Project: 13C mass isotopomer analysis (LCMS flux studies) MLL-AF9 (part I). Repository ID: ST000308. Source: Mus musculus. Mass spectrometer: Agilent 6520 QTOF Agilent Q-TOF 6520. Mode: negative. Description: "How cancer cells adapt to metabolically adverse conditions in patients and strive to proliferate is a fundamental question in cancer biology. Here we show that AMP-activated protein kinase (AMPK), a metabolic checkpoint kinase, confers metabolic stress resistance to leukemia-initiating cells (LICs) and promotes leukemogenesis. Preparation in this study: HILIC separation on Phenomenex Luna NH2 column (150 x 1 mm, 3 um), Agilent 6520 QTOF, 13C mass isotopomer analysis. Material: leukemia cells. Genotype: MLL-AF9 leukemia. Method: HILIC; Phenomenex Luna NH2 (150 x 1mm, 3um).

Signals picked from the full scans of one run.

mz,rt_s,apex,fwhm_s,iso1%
336.898,946,3.1e3,20,-
210.930,947,4.9e3,21,-
810.735,947,4.9e3,10,115
314.906,947,2.0e3,19,-
489.270,947,1.3e3,19,-
329.088,947,1.3e3,14,-
821.373,947,1.3e3,10,-
626.049,947,1.2e3,8,-
717.314,947,1.2e3,8,-
312.907,948,4.2e3,18,-
443.130,948,3.2e3,25,-
276.931,948,2.1e3,22,-
529.284,948,1.3e3,32,-
330.918,949,4.2e3,20,31
132.867,949,2.0e3,31,-
162.838,949,2.0e3,39,-
956.975,949,1.5e3,163,-
329.921,949,1.3e3,23,-
578.234,950,2.6e3,8,57
311.093,950,2.0e3,22,-
261.061,950,1.3e3,10,-
143.047,950,1.2e3,13,-
554.123,951,2.3e3,9,-
1157.479,951,1.4e3,10,78
465.160,951,1.4e3,8,-
177.031,951,1.3e3,24,-
272.088,952,5.4e3,11,-
304.060,952,2.5e3,13,-
160.841,952,2.0e3,37,-
560.258,952,1.7e3,8,-
635.245,952,1.7e3,23,-
503.271,952,1.7e3,45,-
638.144,952,1.6e3,10,-
649.099,952,1.5e3,8,46
306.571,952,1.3e3,11,-
307.577,952,1.3e3,8,-
655.106,953,3.5e3,8,36
338.047,953,1.3e3,8,-
775.356,953,1.3e3,9,84
619.247,953,1.2e3,5,-
